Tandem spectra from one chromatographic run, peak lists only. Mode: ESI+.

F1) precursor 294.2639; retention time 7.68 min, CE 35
mass:250.1195 ab:8
mass:248.9662 ab:100

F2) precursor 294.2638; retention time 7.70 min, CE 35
mass:250.1234 ab:9
mass:249.0183 ab:100

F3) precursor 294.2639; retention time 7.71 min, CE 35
mass:250.1334 ab:8
mass:249.0360 ab:100

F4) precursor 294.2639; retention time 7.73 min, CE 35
mass:250.1164 ab:9
mass:249.0661 ab:100

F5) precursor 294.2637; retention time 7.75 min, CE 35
mass:250.0678 ab:5
mass:249.0613 ab:100

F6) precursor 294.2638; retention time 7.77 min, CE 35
mass:250.1177 ab:9
mass:248.9975 ab:100

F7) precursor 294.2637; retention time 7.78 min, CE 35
mass:250.0912 ab:10
mass:248.9643 ab:100

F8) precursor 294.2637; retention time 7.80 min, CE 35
mass:250.0664 ab:9
mass:249.0116 ab:100

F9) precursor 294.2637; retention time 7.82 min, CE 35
mass:250.0770 ab:8
mass:248.9993 ab:100

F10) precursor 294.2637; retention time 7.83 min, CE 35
mass:250.1623 ab:8
mass:249.0562 ab:100

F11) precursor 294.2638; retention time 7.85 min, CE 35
mass:250.0524 ab:7
mass:249.0473 ab:100

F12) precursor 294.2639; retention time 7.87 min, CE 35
mass:250.0095 ab:9
mass:249.0311 ab:100

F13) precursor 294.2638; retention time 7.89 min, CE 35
mass:249.0440 ab:100

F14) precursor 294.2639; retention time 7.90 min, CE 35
mass:250.0465 ab:8
mass:249.0833 ab:100

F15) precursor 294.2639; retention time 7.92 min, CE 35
mass:250.2048 ab:10
mass:249.0469 ab:100

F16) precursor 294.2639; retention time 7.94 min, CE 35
mass:250.0083 ab:6
mass:249.0709 ab:100

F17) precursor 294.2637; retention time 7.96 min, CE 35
mass:250.0592 ab:8
mass:249.0629 ab:100

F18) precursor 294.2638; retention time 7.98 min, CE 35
mass:250.1213 ab:10
mass:249.0122 ab:100

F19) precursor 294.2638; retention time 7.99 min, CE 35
mass:250.1393 ab:10
mass:249.0413 ab:100

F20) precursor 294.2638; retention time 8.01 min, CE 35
mass:250.0958 ab:8
mass:249.0215 ab:100

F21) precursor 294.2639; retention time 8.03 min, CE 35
mass:250.0862 ab:9
mass:249.0266 ab:100

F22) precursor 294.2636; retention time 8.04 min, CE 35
mass:250.1983 ab:7
mass:249.0330 ab:100

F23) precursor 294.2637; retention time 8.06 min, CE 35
mass:250.0359 ab:8
mass:249.0075 ab:100

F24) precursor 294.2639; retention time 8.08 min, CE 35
mass:250.0337 ab:9
mass:249.0594 ab:100

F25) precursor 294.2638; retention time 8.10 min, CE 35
mass:249.9999 ab:11
mass:248.9793 ab:100

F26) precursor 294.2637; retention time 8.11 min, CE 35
mass:249.9599 ab:10
mass:248.9975 ab:100

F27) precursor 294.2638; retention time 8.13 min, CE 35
mass:249.9782 ab:6
mass:249.0132 ab:100

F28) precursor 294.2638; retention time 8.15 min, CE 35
mass:250.1222 ab:9
mass:249.0638 ab:100

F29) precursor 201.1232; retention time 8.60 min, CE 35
mass:158.0173 ab:8
mass:157.0412 ab:100
mass:116.0307 ab:6

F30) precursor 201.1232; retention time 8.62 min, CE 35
mass:158.0419 ab:9
mass:157.0159 ab:100
mass:116.0440 ab:6

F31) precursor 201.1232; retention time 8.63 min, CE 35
mass:183.0221 ab:4
mass:158.0143 ab:8
mass:157.0181 ab:100
mass:116.0186 ab:6

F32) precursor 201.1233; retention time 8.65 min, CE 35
mass:183.1908 ab:5
mass:158.1296 ab:10
mass:157.1074 ab:100

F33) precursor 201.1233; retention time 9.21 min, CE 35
mass:183.0843 ab:5
mass:158.0910 ab:7
mass:157.0800 ab:100
mass:116.0597 ab:7

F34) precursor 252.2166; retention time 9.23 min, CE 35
mass:234.9962 ab:6
mass:234.0090 ab:7
mass:233.1781 ab:5
mass:220.0920 ab:7
mass:216.1642 ab:5
mass:208.0514 ab:9
mass:207.0915 ab:100
mass:175.1689 ab:7
mass:121.9856 ab:8

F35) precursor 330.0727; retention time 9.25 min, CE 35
mass:314.1686 ab:8
mass:312.9768 ab:76
mass:312.0140 ab:100
mass:285.0490 ab:8
mass:279.2345 ab:7
mass:278.1461 ab:7
mass:255.0141 ab:11
mass:252.8712 ab:6
mass:237.0794 ab:12
mass:202.0833 ab:7
mass:200.9816 ab:87
mass:184.0459 ab:9

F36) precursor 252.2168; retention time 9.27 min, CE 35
mass:234.9264 ab:8
mass:233.9796 ab:11
mass:220.0946 ab:7
mass:215.9834 ab:6
mass:208.1144 ab:10
mass:207.0817 ab:100
mass:175.1079 ab:4
mass:122.0885 ab:14

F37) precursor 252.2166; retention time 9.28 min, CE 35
mass:235.0604 ab:5
mass:234.1252 ab:9
mass:233.2519 ab:4
mass:220.0391 ab:10
mass:216.0123 ab:5
mass:208.1733 ab:9
mass:207.1073 ab:100
mass:175.0872 ab:6
mass:122.0179 ab:15

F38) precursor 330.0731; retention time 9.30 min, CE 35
mass:314.1733 ab:8
mass:313.0504 ab:78
mass:312.0708 ab:100
mass:285.1640 ab:9
mass:279.1492 ab:6
mass:278.1501 ab:8
mass:255.1277 ab:7
mass:252.9819 ab:6
mass:236.9788 ab:13
mass:202.1075 ab:6
mass:201.0700 ab:94
mass:184.0305 ab:7

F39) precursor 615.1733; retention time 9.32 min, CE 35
mass:308.0796 ab:100

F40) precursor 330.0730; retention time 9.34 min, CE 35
mass:314.1600 ab:9
mass:313.0642 ab:84
mass:312.0757 ab:98
mass:285.0347 ab:9
mass:278.9953 ab:6
mass:278.0649 ab:7
mass:255.0616 ab:7
mass:252.9545 ab:7
mass:237.0317 ab:12
mass:202.1136 ab:7
mass:201.0210 ab:100
mass:183.9725 ab:8

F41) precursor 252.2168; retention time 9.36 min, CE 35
mass:235.1933 ab:6
mass:234.0557 ab:8
mass:220.1209 ab:6
mass:216.0511 ab:4
mass:208.1598 ab:11
mass:207.1138 ab:100
mass:175.1037 ab:6
mass:122.0272 ab:9

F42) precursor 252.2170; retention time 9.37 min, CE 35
mass:235.0938 ab:5
mass:233.9709 ab:8
mass:232.9559 ab:4
mass:220.0317 ab:5
mass:208.1269 ab:7
mass:207.0569 ab:100
mass:175.0881 ab:5
mass:121.9814 ab:7

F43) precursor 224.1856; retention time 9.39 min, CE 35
mass:206.9970 ab:100

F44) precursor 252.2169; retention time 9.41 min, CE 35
mass:235.0155 ab:7
mass:234.0311 ab:5
mass:233.1419 ab:4
mass:208.0399 ab:9
mass:207.0647 ab:100
mass:175.1934 ab:4
mass:122.0016 ab:7

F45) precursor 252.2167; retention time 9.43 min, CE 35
mass:233.1821 ab:4
mass:208.0774 ab:8
mass:207.0631 ab:100
mass:122.1167 ab:5

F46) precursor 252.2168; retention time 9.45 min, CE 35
mass:234.9876 ab:4
mass:233.2000 ab:5
mass:208.1130 ab:10
mass:206.9879 ab:100
mass:175.0173 ab:4

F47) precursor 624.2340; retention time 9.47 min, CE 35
mass:606.8337 ab:100
mass:606.1057 ab:8
mass:576.6846 ab:4
mass:474.8954 ab:34
mass:474.2499 ab:13
mass:457.0218 ab:4
mass:454.5561 ab:6
mass:444.1708 ab:5
mass:416.7350 ab:13
mass:343.1314 ab:10
mass:324.9913 ab:5
mass:322.8256 ab:6
mass:284.9726 ab:32
mass:284.2795 ab:5

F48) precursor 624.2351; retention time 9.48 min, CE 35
mass:606.8234 ab:100
mass:606.1974 ab:33
mass:474.6510 ab:45
mass:457.0279 ab:11
mass:416.8531 ab:12
mass:342.8181 ab:5
mass:324.9886 ab:5
mass:322.7731 ab:11
mass:284.9120 ab:36
mass:284.1882 ab:4

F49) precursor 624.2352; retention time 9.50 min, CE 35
mass:606.7181 ab:100
mass:474.7452 ab:28
mass:474.0974 ab:5
mass:456.9221 ab:6
mass:454.6698 ab:5
mass:322.6634 ab:6
mass:285.0044 ab:25

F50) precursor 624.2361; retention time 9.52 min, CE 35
mass:606.7658 ab:100
mass:474.8756 ab:29
mass:474.2421 ab:5
mass:456.8773 ab:5
mass:416.9085 ab:8
mass:342.6504 ab:4
mass:322.7877 ab:5
mass:284.9712 ab:26

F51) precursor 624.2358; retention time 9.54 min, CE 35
mass:606.9322 ab:100
mass:606.2683 ab:20
mass:588.9919 ab:4
mass:474.7710 ab:45
mass:456.8701 ab:6
mass:416.7820 ab:12
mass:342.8375 ab:5
mass:322.7723 ab:8
mass:285.0153 ab:33

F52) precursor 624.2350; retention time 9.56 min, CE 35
mass:606.7327 ab:100
mass:474.8678 ab:36
mass:474.2195 ab:8
mass:456.9995 ab:5
mass:416.7092 ab:10
mass:342.8484 ab:5
mass:322.6633 ab:5
mass:284.8937 ab:28

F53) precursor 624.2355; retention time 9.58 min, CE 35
mass:606.6888 ab:100
mass:474.9686 ab:28
mass:474.3479 ab:6
mass:456.8378 ab:6
mass:417.0199 ab:7
mass:285.0085 ab:28

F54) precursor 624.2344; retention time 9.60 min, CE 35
mass:606.8893 ab:100
mass:606.2101 ab:15
mass:588.8130 ab:5
mass:474.9037 ab:36
mass:474.2466 ab:10
mass:457.0522 ab:5
mass:454.6811 ab:7
mass:416.7542 ab:10
mass:342.8846 ab:5
mass:322.7502 ab:5
mass:284.9504 ab:32

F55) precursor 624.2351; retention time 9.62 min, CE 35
mass:606.8584 ab:100
mass:606.1188 ab:8
mass:588.8864 ab:4
mass:474.7242 ab:38
mass:456.9338 ab:8
mass:454.8934 ab:4
mass:416.9734 ab:9
mass:325.0731 ab:4
mass:322.8253 ab:7
mass:284.9784 ab:36

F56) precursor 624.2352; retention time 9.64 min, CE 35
mass:606.9151 ab:100
mass:606.2670 ab:26
mass:588.9883 ab:6
mass:474.7000 ab:43
mass:454.7195 ab:7
mass:416.7772 ab:14
mass:342.7383 ab:6
mass:322.7470 ab:7
mass:284.9192 ab:38

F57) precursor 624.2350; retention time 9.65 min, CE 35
mass:606.7554 ab:100
mass:606.0981 ab:12
mass:588.8965 ab:10
mass:474.7180 ab:39
mass:456.9099 ab:10
mass:454.3455 ab:5
mass:416.9134 ab:8
mass:325.0799 ab:4
mass:323.0346 ab:7
mass:284.9099 ab:29

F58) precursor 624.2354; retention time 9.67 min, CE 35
mass:606.8949 ab:100
mass:606.1692 ab:8
mass:588.7767 ab:16
mass:474.7040 ab:40
mass:457.1477 ab:9
mass:456.5408 ab:5
mass:426.8239 ab:9
mass:416.8854 ab:12
mass:342.9076 ab:4
mass:322.7906 ab:8
mass:294.8589 ab:4
mass:284.9377 ab:31

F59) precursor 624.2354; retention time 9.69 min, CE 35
mass:606.7932 ab:100
mass:606.1901 ab:11
mass:588.8508 ab:31
mass:588.0948 ab:8
mass:576.9728 ab:5
mass:474.8121 ab:36
mass:456.8372 ab:19
mass:426.6904 ab:24
mass:418.9823 ab:6
mass:416.7661 ab:11
mass:342.8835 ab:6
mass:325.0261 ab:11
mass:322.9048 ab:6
mass:294.9939 ab:13
mass:284.8505 ab:34

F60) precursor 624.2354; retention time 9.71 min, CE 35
mass:606.7666 ab:100
mass:606.1582 ab:7
mass:588.9169 ab:89
mass:588.1510 ab:13
mass:577.0089 ab:7
mass:474.7614 ab:53
mass:456.8020 ab:50
mass:454.6692 ab:14
mass:444.8213 ab:9
mass:426.7329 ab:59
mass:423.0331 ab:19
mass:418.4922 ab:10
mass:416.8722 ab:11
mass:405.1450 ab:7
mass:325.0974 ab:17
mass:322.8422 ab:7
mass:294.9641 ab:33
mass:285.0356 ab:18

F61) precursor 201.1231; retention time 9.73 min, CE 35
mass:158.0959 ab:9
mass:157.0701 ab:100
mass:116.1129 ab:7

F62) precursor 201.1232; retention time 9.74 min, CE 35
mass:158.0678 ab:9
mass:157.0515 ab:100
mass:116.0155 ab:6

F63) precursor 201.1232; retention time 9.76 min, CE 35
mass:158.0948 ab:8
mass:157.0958 ab:100
mass:116.0764 ab:6

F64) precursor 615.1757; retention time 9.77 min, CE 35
mass:308.0502 ab:100

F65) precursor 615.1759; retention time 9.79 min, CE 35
mass:308.0721 ab:100

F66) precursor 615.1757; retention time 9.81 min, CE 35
mass:308.0771 ab:100

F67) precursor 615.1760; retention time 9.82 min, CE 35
mass:308.0609 ab:100

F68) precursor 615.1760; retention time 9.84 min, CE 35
mass:308.0230 ab:100

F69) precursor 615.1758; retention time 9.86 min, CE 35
mass:483.9869 ab:8
mass:355.1412 ab:6
mass:308.0583 ab:100

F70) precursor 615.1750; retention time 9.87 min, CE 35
mass:485.1580 ab:6
mass:484.0067 ab:24
mass:355.1340 ab:11
mass:308.0640 ab:100

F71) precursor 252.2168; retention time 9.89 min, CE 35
mass:235.1086 ab:5
mass:234.0667 ab:8
mass:232.9294 ab:6
mass:220.1882 ab:5
mass:208.1527 ab:8
mass:207.0799 ab:100
mass:175.0409 ab:5
mass:121.9966 ab:13

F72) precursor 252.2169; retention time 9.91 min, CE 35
mass:234.9936 ab:6
mass:233.9136 ab:6
mass:233.0226 ab:7
mass:208.1120 ab:11
mass:207.0635 ab:100
mass:175.1009 ab:6
mass:121.9846 ab:11

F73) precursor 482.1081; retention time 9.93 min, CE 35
mass:407.1219 ab:5
mass:354.2042 ab:5
mass:353.0521 ab:54
mass:309.1030 ab:7
mass:308.0947 ab:100
mass:179.0706 ab:14

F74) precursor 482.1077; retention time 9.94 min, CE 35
mass:407.0914 ab:5
mass:354.0647 ab:4
mass:353.0143 ab:55
mass:309.1748 ab:6
mass:308.0572 ab:100
mass:179.0650 ab:14

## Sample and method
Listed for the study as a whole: Lotus japonicus, blank sample
Mass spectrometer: LTQ-FT (Thermo Fisher Scientific)
Sample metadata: organism: Lotus japonicus; ecotype: MG-20; tissue: flower
Study: Lotus japonicus flower metabolite analysis
